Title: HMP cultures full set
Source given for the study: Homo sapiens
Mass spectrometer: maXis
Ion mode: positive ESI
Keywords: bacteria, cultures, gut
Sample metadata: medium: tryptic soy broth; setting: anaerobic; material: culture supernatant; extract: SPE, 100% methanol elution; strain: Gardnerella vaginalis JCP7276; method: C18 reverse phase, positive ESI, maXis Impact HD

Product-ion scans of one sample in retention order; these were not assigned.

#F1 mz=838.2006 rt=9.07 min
147.0639 | 28; 149.0452 | 52; 167.0555 | 30; 221.0838 | 27; 225.0430 | 55; 239.0951 | 72; 266.9984 | 26; 285.0105 | 33; 287.0060 | 24; 299.0609 | 83; 300.0617 | 37; 301.0601 | 47; 355.0683 | 75; 356.0714 | 69; 357.0684 | 100; 358.0702 | 25; 359.0275 | 24; 838.1965 | 34

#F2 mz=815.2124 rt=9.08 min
149.0443 | 29; 167.0543 | 25; 221.0842 | 16; 225.0433 | 32; 239.0943 | 41; 240.0959 | 22; 266.9969 | 13; 281.0505 | 15; 285.0103 | 30; 299.0593 | 57; 300.0629 | 17; 355.0695 | 100; 356.0670 | 15; 359.0322 | 15; 400.9843 | 11; 415.0322 | 16; 429.0885 | 13; 503.1075 | 10

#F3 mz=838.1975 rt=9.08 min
149.0441 | 37; 167.0555 | 25; 225.0421 | 37; 239.0945 | 57; 240.0962 | 28; 241.0912 | 22; 285.0078 | 30; 299.0609 | 73; 300.0622 | 30; 301.0584 | 40; 355.0699 | 98; 356.0687 | 72; 357.0684 | 86; 431.0872 | 27; 505.1081 | 27; 834.2396 | 24; 835.2363 | 26; 838.1940 | 100

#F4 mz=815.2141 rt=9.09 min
149.0435 | 18; 167.0550 | 16; 221.0839 | 13; 225.0421 | 15; 239.0942 | 36; 240.0973 | 10; 266.9988 | 11; 281.0497 | 11; 285.0088 | 11; 299.0599 | 60; 300.0614 | 19; 301.0620 | 10; 355.0697 | 100; 356.0693 | 28; 357.0677 | 19; 359.0247 | 15; 415.0369 | 10; 429.0880 | 16

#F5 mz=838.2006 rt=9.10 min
149.0445 | 52; 167.0534 | 43; 221.0856 | 26; 225.0422 | 51; 226.0426 | 25; 239.0930 | 49; 281.0476 | 24; 283.0474 | 23; 285.0120 | 28; 299.0627 | 64; 300.0618 | 52; 301.0576 | 39; 355.0679 | 77; 356.0715 | 71; 357.0686 | 100; 358.0703 | 27; 431.0883 | 22; 838.1961 | 61

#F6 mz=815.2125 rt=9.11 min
147.0648 | 15; 149.0433 | 24; 167.0561 | 21; 221.0849 | 14; 225.0422 | 26; 239.0954 | 48; 266.9992 | 15; 281.0519 | 19; 285.0104 | 22; 299.0605 | 68; 300.0632 | 14; 355.0698 | 100; 356.0680 | 27; 357.0690 | 18; 359.0273 | 13; 415.0372 | 13; 429.0876 | 15; 503.0984 | 13

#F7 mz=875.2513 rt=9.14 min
149.0452 | 19; 167.0549 | 14; 221.0850 | 17; 225.0434 | 17; 239.0943 | 38; 266.9995 | 13; 281.0520 | 14; 285.0101 | 19; 299.0614 | 51; 300.0612 | 13; 344.9766 | 10; 355.0696 | 100; 356.0714 | 33; 357.0690 | 19; 359.0287 | 14; 429.0891 | 17; 503.1093 | 11; 577.1260 | 9

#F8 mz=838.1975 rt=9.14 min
149.0448 | 47; 167.0549 | 20; 221.0851 | 20; 225.0433 | 31; 239.0947 | 61; 240.0965 | 23; 281.0543 | 20; 285.0099 | 29; 299.0629 | 70; 300.0616 | 35; 301.0597 | 31; 355.0684 | 73; 356.0708 | 68; 357.0685 | 79; 358.0693 | 21; 834.2426 | 20; 835.2419 | 22; 838.1975 | 100

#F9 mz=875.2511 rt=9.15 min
149.0438 | 18; 167.0556 | 10; 221.0845 | 13; 225.0418 | 16; 239.0948 | 34; 266.9989 | 12; 281.0513 | 15; 285.0102 | 15; 299.0619 | 49; 300.0619 | 13; 301.0609 | 8; 355.0702 | 100; 356.0704 | 28; 357.0687 | 18; 359.0283 | 11; 415.0381 | 7; 429.0894 | 16; 503.1089 | 16

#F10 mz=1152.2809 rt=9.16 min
225.0414 | 9; 267.0004 | 5; 281.0533 | 9; 285.0096 | 9; 299.0615 | 11; 300.0701 | 7; 301.0608 | 5; 355.0691 | 23; 356.0716 | 10; 357.0680 | 6; 359.0307 | 7; 360.0341 | 6; 371.1007 | 17; 372.0984 | 10; 373.0981 | 9; 445.1245 | 13; 446.1192 | 7; 1152.2836 | 100

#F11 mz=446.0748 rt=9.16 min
91.0620 | 14; 149.0473 | 64; 150.0437 | 18; 167.0556 | 36; 168.0538 | 14; 191.0076 | 13; 223.0647 | 31; 225.0339 | 18; 323.0087 | 19; 324.0089 | 16; 341.0234 | 12; 343.0164 | 18; 359.0291 | 100; 360.0312 | 21; 361.0208 | 13; 366.9387 | 12; 398.0212 | 21; 429.0913 | 46

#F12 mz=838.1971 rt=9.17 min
149.0438 | 18; 221.0839 | 17; 225.0424 | 22; 239.0941 | 37; 241.0921 | 17; 299.0614 | 45; 300.0617 | 28; 301.0595 | 29; 355.0697 | 78; 356.0704 | 55; 357.0668 | 79; 358.0667 | 20; 429.0874 | 15; 431.0859 | 15; 505.1036 | 20; 834.2401 | 22; 835.2413 | 23; 838.1975 | 100

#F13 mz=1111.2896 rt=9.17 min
149.0446 | 43; 207.0313 | 22; 221.0836 | 42; 225.0426 | 53; 239.0940 | 74; 266.9983 | 21; 281.0515 | 22; 285.0094 | 27; 295.1035 | 22; 299.0619 | 100; 300.0609 | 20; 344.9780 | 19; 355.0695 | 90; 356.0689 | 33; 359.0289 | 49; 429.0880 | 63; 430.0874 | 27; 503.1080 | 19

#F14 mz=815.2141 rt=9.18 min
149.0444 | 19; 167.0543 | 16; 221.0843 | 10; 225.0430 | 19; 239.0946 | 44; 266.9986 | 9; 281.0512 | 10; 285.0097 | 19; 299.0613 | 55; 300.0625 | 15; 301.0576 | 8; 355.0692 | 100; 356.0695 | 35; 357.0679 | 18; 359.0275 | 14; 415.0358 | 11; 429.0873 | 16; 503.1097 | 11

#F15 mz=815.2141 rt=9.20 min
149.0443 | 15; 167.0556 | 12; 221.0839 | 13; 225.0425 | 14; 239.0951 | 39; 240.0962 | 9; 281.0515 | 12; 285.0092 | 10; 299.0608 | 56; 300.0621 | 14; 301.0621 | 7; 355.0694 | 100; 356.0701 | 33; 357.0676 | 20; 359.0276 | 12; 415.0360 | 16; 429.0889 | 19; 503.1072 | 12

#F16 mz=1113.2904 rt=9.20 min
149.0451 | 35; 167.0546 | 29; 221.0846 | 29; 225.0423 | 47; 239.0938 | 75; 281.0513 | 22; 285.0103 | 27; 295.1014 | 19; 299.0616 | 64; 300.0610 | 19; 355.0705 | 100; 356.0725 | 29; 357.0676 | 16; 359.0272 | 34; 429.0903 | 72; 430.0905 | 29; 431.0912 | 18; 503.1031 | 19

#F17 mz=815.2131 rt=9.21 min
149.0439 | 16; 167.0564 | 11; 221.0836 | 13; 225.0435 | 18; 239.0951 | 40; 240.0957 | 9; 281.0509 | 15; 285.0092 | 12; 299.0615 | 51; 300.0625 | 16; 344.9740 | 8; 355.0697 | 100; 356.0699 | 28; 357.0678 | 16; 359.0277 | 16; 415.0349 | 15; 429.0865 | 15; 503.1050 | 11

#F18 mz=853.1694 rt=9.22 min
137.1100 | 6; 147.0681 | 7; 173.9896 | 7; 223.0965 | 5; 266.9231 | 5; 400.9907 | 6; 416.3309 | 6; 563.9677 | 6; 583.9686 | 11; 590.2125 | 8; 675.9649 | 9; 676.0334 | 6; 685.3849 | 6; 807.9896 | 21; 808.9519 | 10; 809.0056 | 10; 851.5220 | 6; 853.1764 | 100

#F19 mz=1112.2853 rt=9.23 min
149.0447 | 15; 221.0841 | 32; 225.0436 | 26; 239.0950 | 64; 240.0938 | 16; 295.1026 | 22; 296.1040 | 14; 299.0614 | 68; 300.0658 | 14; 355.0690 | 99; 356.0705 | 35; 357.0659 | 26; 359.0288 | 18; 369.1215 | 19; 429.0883 | 100; 430.0892 | 35; 431.0861 | 27; 503.1071 | 27

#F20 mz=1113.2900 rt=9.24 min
149.0445 | 21; 221.0847 | 32; 225.0427 | 30; 239.0946 | 60; 240.0979 | 17; 281.0518 | 13; 285.0099 | 14; 295.1029 | 21; 299.0628 | 42; 355.0696 | 100; 356.0688 | 27; 357.0663 | 18; 359.0279 | 27; 369.1225 | 17; 429.0876 | 68; 430.0889 | 27; 431.0835 | 20; 503.1086 | 23

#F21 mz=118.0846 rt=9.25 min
104.9389 | 6; 118.0859 | 100

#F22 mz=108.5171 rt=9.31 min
87.0054 | 100; 93.0384 | 63

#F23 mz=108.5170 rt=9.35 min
88.0042 | 91; 97.0062 | 100; 98.9500 | 62

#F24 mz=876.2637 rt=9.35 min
223.0632 | 26; 225.0417 | 30; 266.9972 | 14; 281.0487 | 16; 283.0399 | 12; 285.0118 | 24; 297.0818 | 21; 299.0624 | 56; 300.0589 | 17; 355.0728 | 54; 356.0712 | 18; 359.0268 | 35; 371.1018 | 100; 372.0963 | 30; 373.1011 | 17; 429.0883 | 11; 445.1199 | 35; 446.1084 | 12

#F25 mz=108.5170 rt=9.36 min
108.0578 | 37; 108.0787 | 100; 108.8959 | 33

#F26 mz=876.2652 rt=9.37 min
207.0333 | 22; 223.0625 | 45; 225.0406 | 54; 267.0009 | 22; 281.0478 | 29; 285.0104 | 42; 297.0810 | 29; 299.0633 | 53; 300.0595 | 32; 355.0700 | 61; 356.0677 | 20; 359.0272 | 32; 371.1004 | 100; 372.1031 | 48; 373.0966 | 29; 429.0871 | 25; 445.1149 | 37; 446.1214 | 22

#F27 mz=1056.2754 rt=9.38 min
223.0652 | 27; 225.0423 | 28; 266.9988 | 19; 281.0510 | 19; 285.0114 | 32; 297.0842 | 15; 299.0613 | 55; 355.0694 | 62; 356.0705 | 17; 359.0281 | 23; 371.0995 | 100; 372.1013 | 48; 373.1006 | 21; 429.0878 | 16; 445.1203 | 47; 446.1227 | 28; 447.1209 | 14; 1056.2742 | 17

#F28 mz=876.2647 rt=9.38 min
208.0312 | 26; 223.0618 | 45; 225.0419 | 38; 266.9980 | 20; 281.0504 | 20; 282.0549 | 18; 283.0314 | 19; 285.0115 | 37; 299.0610 | 60; 355.0681 | 90; 356.0673 | 35; 359.0287 | 29; 371.1006 | 100; 372.1030 | 44; 373.0945 | 31; 430.0844 | 17; 445.1182 | 53; 446.1159 | 22

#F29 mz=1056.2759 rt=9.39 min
207.0313 | 14; 223.0638 | 21; 225.0439 | 27; 266.9994 | 13; 285.0103 | 24; 297.0843 | 15; 299.0614 | 52; 355.0687 | 62; 356.0713 | 13; 359.0301 | 23; 371.1013 | 100; 372.0999 | 34; 373.0991 | 26; 429.0891 | 17; 445.1206 | 46; 446.1184 | 18; 447.1164 | 16; 1056.2787 | 17

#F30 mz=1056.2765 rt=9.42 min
223.0638 | 13; 225.0424 | 19; 266.9984 | 8; 281.0494 | 11; 285.0096 | 25; 297.0816 | 9; 299.0605 | 39; 300.0657 | 8; 355.0692 | 41; 356.0695 | 16; 359.0290 | 12; 371.1015 | 100; 372.1029 | 29; 373.0988 | 18; 429.0867 | 19; 445.1200 | 45; 446.1207 | 20; 447.1196 | 13

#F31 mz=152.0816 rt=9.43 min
84.0799 | 12; 109.0851 | 16; 110.0621 | 15; 127.0535 | 10; 136.0938 | 12; 152.0832 | 100

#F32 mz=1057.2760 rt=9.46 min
223.0637 | 17; 225.0447 | 20; 266.9993 | 10; 281.0488 | 10; 285.0089 | 20; 297.0825 | 15; 299.0627 | 38; 355.0703 | 49; 356.0687 | 15; 359.0277 | 22; 371.0996 | 100; 372.1020 | 35; 373.0986 | 23; 429.0886 | 20; 445.1203 | 54; 446.1203 | 22; 447.1187 | 16; 519.1369 | 10

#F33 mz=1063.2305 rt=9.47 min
225.0442 | 24; 285.0096 | 34; 299.0630 | 22; 301.0597 | 20; 355.0705 | 37; 356.0700 | 35; 357.0708 | 33; 360.0300 | 22; 361.0252 | 34; 371.1030 | 66; 372.0993 | 57; 373.1021 | 59; 430.0898 | 20; 445.1203 | 24; 446.1203 | 31; 448.1216 | 30; 1061.2346 | 100; 1063.2301 | 90

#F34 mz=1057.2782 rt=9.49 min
207.0325 | 8; 223.0620 | 13; 225.0418 | 13; 281.0512 | 12; 285.0105 | 21; 297.0839 | 14; 299.0621 | 31; 300.0632 | 11; 355.0695 | 46; 356.0694 | 9; 359.0284 | 20; 371.1027 | 100; 372.1003 | 34; 373.0981 | 21; 429.0876 | 15; 445.1188 | 42; 446.1211 | 16; 519.1436 | 10

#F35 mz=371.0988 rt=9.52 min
90.9760 | 25; 91.0579 | 53; 92.0607 | 13; 147.0692 | 14; 169.0388 | 14; 178.9707 | 18; 210.9927 | 17; 215.9951 | 15; 267.0028 | 23; 283.0242 | 19; 285.0090 | 33; 286.0087 | 15; 287.0139 | 13; 299.0615 | 17; 355.0695 | 100; 356.0745 | 30; 369.2598 | 19; 369.2970 | 16

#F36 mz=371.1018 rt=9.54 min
77.0185 | 13; 91.0538 | 33; 105.0666 | 14; 199.1151 | 13; 228.1155 | 22; 248.9956 | 22; 268.9753 | 37; 281.0485 | 16; 281.6874 | 19; 285.0037 | 39; 286.0036 | 19; 299.0609 | 60; 355.0676 | 100; 355.2046 | 18; 356.0704 | 48; 357.0557 | 22; 358.0517 | 15; 369.2529 | 20

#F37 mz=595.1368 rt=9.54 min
91.0566 | 9; 149.0444 | 11; 207.0312 | 12; 209.0179 | 8; 223.0621 | 29; 225.0429 | 34; 226.0417 | 12; 266.9998 | 12; 281.0507 | 22; 285.0113 | 12; 297.0820 | 19; 298.0828 | 6; 299.0607 | 100; 300.0585 | 18; 301.0634 | 12; 355.0695 | 44; 356.0724 | 20; 357.0673 | 5

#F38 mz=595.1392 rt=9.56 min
167.0540 | 8; 191.0031 | 12; 207.0294 | 8; 223.0633 | 34; 225.0438 | 57; 227.0189 | 9; 267.0018 | 10; 281.0503 | 22; 283.0320 | 11; 285.0087 | 13; 286.0113 | 13; 297.0847 | 24; 299.0622 | 100; 300.0625 | 25; 301.0567 | 10; 355.0690 | 74; 356.0708 | 24; 357.0662 | 16

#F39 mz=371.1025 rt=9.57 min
91.0565 | 22; 92.0572 | 19; 149.0426 | 11; 151.0316 | 12; 167.0535 | 12; 265.0198 | 14; 266.9994 | 23; 268.9766 | 34; 270.9955 | 9; 283.0366 | 12; 285.0128 | 100; 286.0067 | 26; 287.0048 | 12; 299.0682 | 31; 303.0236 | 15; 355.0713 | 95; 356.0764 | 25; 357.0685 | 20

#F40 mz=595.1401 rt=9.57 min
167.0541 | 13; 191.0044 | 10; 209.0132 | 13; 223.0631 | 31; 225.0430 | 71; 226.0431 | 13; 227.0434 | 10; 266.9991 | 18; 281.0526 | 35; 283.0306 | 14; 285.0095 | 15; 297.0813 | 17; 298.0846 | 9; 299.0600 | 100; 300.0623 | 28; 301.0605 | 17; 355.0723 | 59; 356.0684 | 20

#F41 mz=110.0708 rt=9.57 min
79.0001 | 21; 88.0039 | 16; 89.0031 | 15; 93.0512 | 21; 97.0039 | 19; 98.0076 | 22; 110.0744 | 100

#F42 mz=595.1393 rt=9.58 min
149.0447 | 11; 207.0319 | 21; 223.0636 | 33; 225.0438 | 54; 226.0425 | 12; 239.0935 | 16; 267.0005 | 24; 268.9813 | 12; 281.0506 | 23; 283.0294 | 16; 285.0094 | 21; 297.0824 | 33; 299.0625 | 100; 300.0598 | 43; 355.0685 | 70; 356.0696 | 28; 357.0679 | 12; 418.9960 | 12

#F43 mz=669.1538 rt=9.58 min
91.0557 | 16; 207.0316 | 22; 223.0666 | 31; 225.0455 | 66; 266.9981 | 23; 281.0502 | 25; 285.0080 | 42; 297.0821 | 17; 299.0616 | 44; 355.0730 | 100; 356.0744 | 32; 357.0729 | 34; 359.0287 | 21; 371.1012 | 43; 372.1013 | 37; 373.0971 | 23; 429.0874 | 22; 430.0925 | 26

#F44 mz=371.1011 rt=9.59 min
91.0574 | 37; 191.0005 | 9; 198.0744 | 5; 243.0818 | 6; 260.0315 | 5; 266.9975 | 24; 281.0542 | 10; 283.0335 | 9; 285.0092 | 84; 286.0084 | 11; 287.0069 | 6; 299.0620 | 10; 300.0607 | 6; 303.0329 | 8; 355.0720 | 100; 356.0738 | 18; 357.0662 | 27; 369.2547 | 11

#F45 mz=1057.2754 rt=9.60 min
223.0639 | 27; 225.0429 | 25; 267.0003 | 18; 281.0482 | 23; 285.0086 | 30; 299.0611 | 49; 341.0188 | 12; 355.0689 | 56; 356.0708 | 15; 357.0653 | 16; 359.0273 | 29; 360.0296 | 12; 371.1014 | 100; 372.1001 | 29; 373.0990 | 15; 429.0866 | 18; 445.1194 | 47; 446.1197 | 14

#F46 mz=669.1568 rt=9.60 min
91.0577 | 21; 149.0442 | 21; 207.0309 | 23; 223.0626 | 39; 225.0434 | 57; 266.9977 | 38; 269.9802 | 17; 281.0547 | 21; 285.0078 | 37; 297.0833 | 18; 299.0663 | 82; 355.0699 | 100; 356.0667 | 43; 357.0679 | 31; 359.0349 | 22; 371.1020 | 71; 372.0998 | 24; 429.0901 | 36

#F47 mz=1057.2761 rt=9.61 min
223.0633 | 25; 225.0431 | 26; 266.9972 | 15; 281.0493 | 20; 285.0083 | 25; 299.0630 | 48; 300.0636 | 13; 355.0689 | 58; 356.0696 | 19; 359.0284 | 22; 371.1016 | 100; 372.1022 | 49; 373.0984 | 21; 429.0872 | 19; 445.1200 | 55; 446.1200 | 19; 447.1165 | 14; 1057.2771 | 14

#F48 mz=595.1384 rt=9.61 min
149.0428 | 10; 167.0539 | 11; 191.0004 | 10; 223.0628 | 32; 225.0425 | 40; 239.0918 | 16; 266.9961 | 25; 281.0522 | 14; 283.0294 | 11; 285.0107 | 18; 297.0853 | 19; 298.0836 | 13; 299.0598 | 100; 300.0632 | 11; 301.0538 | 13; 355.0698 | 63; 356.0677 | 31; 371.1022 | 9

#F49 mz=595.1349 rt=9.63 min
147.0622 | 15; 149.0440 | 22; 167.0570 | 26; 223.0620 | 61; 225.0455 | 40; 239.0938 | 29; 266.9938 | 14; 281.0484 | 28; 283.0331 | 20; 285.0112 | 17; 297.0826 | 58; 299.0587 | 100; 300.0638 | 31; 301.0587 | 20; 310.3071 | 13; 355.0654 | 50; 356.0779 | 29; 357.0695 | 26

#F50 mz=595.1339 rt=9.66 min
149.0431 | 31; 207.0325 | 13; 223.0626 | 38; 225.0419 | 55; 226.0432 | 15; 239.0934 | 21; 266.9948 | 19; 281.0526 | 12; 283.0452 | 25; 285.0098 | 27; 297.0794 | 25; 299.0601 | 88; 300.0573 | 19; 301.0592 | 13; 310.3018 | 15; 355.0681 | 100; 356.0619 | 14; 357.0721 | 21

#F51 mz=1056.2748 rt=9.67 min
149.0428 | 16; 223.0630 | 13; 225.0439 | 17; 266.9977 | 14; 281.0491 | 16; 285.0096 | 27; 299.0621 | 39; 355.0707 | 48; 356.0705 | 18; 357.0657 | 11; 359.0273 | 24; 371.0990 | 100; 372.1007 | 36; 373.0956 | 25; 429.0902 | 21; 445.1181 | 63; 446.1219 | 22; 447.1156 | 15

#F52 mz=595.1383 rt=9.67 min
149.0446 | 16; 190.9992 | 9; 207.0334 | 12; 209.0119 | 19; 223.0645 | 9; 225.0436 | 52; 226.0402 | 10; 239.0962 | 19; 267.0013 | 14; 281.0494 | 25; 283.0280 | 13; 285.0108 | 14; 297.0848 | 33; 299.0615 | 100; 300.0645 | 31; 301.0653 | 13; 355.0722 | 47; 356.0728 | 23

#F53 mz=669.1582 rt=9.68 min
223.0654 | 29; 225.0443 | 38; 226.0521 | 14; 266.9987 | 26; 281.0491 | 16; 285.0089 | 12; 297.0800 | 31; 299.0629 | 61; 300.0627 | 18; 301.0583 | 13; 355.0704 | 100; 356.0716 | 62; 357.0659 | 28; 359.0281 | 18; 371.1048 | 37; 372.1019 | 12; 373.0948 | 17; 429.0905 | 42

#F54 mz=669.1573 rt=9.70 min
207.0325 | 30; 223.0668 | 25; 225.0419 | 54; 226.0453 | 26; 266.9973 | 30; 268.9875 | 16; 281.0500 | 30; 285.0100 | 37; 299.0613 | 93; 300.0571 | 22; 355.0712 | 100; 356.0702 | 29; 357.0675 | 26; 359.0294 | 25; 371.1026 | 22; 372.1089 | 18; 429.0893 | 40; 431.0930 | 17

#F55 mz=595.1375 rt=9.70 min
207.0348 | 21; 211.0086 | 13; 223.0666 | 36; 225.0445 | 59; 226.0452 | 17; 266.9998 | 25; 281.0501 | 34; 283.0312 | 15; 285.0070 | 17; 297.0839 | 35; 298.0827 | 23; 299.0616 | 100; 300.0582 | 22; 301.0549 | 24; 355.0702 | 73; 356.0708 | 24; 357.0707 | 33; 593.6054 | 20

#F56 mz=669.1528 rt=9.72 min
209.0164 | 18; 223.0638 | 71; 225.0437 | 60; 226.0431 | 18; 227.0303 | 25; 267.0026 | 18; 281.0483 | 27; 285.0035 | 20; 285.0288 | 23; 297.0833 | 36; 299.0583 | 52; 355.0704 | 100; 356.0686 | 33; 359.0325 | 29; 371.1034 | 45; 372.1151 | 20; 429.0833 | 18; 431.0822 | 25

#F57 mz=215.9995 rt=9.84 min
80.9472 | 24; 87.9771 | 100; 88.9779 | 9; 120.9064 | 11; 133.9153 | 10; 135.9223 | 8; 148.9321 | 6; 151.9411 | 18; 153.9305 | 7; 160.0928 | 5; 161.0952 | 7; 173.1076 | 7; 173.9866 | 57; 174.1022 | 7; 176.9531 | 8; 182.0843 | 9; 192.0089 | 8; 201.0733 | 9

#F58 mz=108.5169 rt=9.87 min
90.8980 | 100

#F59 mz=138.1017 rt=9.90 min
80.9465 | 20; 82.0529 | 9; 97.0811 | 10; 98.0786 | 16; 120.0548 | 12; 120.0810 | 5; 122.0855 | 8; 138.0994 | 100

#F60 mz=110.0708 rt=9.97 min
88.0042 | 10; 92.0483 | 5; 110.0728 | 100

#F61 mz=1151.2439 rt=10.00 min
158.9630 | 6; 226.9539 | 5; 228.9557 | 2; 303.9727 | 2; 353.9210 | 4; 371.0954 | 3; 430.9271 | 2; 507.9038 | 2; 555.7825 | 2; 557.8783 | 3; 792.6939 | 2; 897.8087 | 2; 960.7377 | 2; 965.8529 | 2; 994.7269 | 2; 1149.2434 | 100; 1149.4009 | 3; 1151.2432 | 97
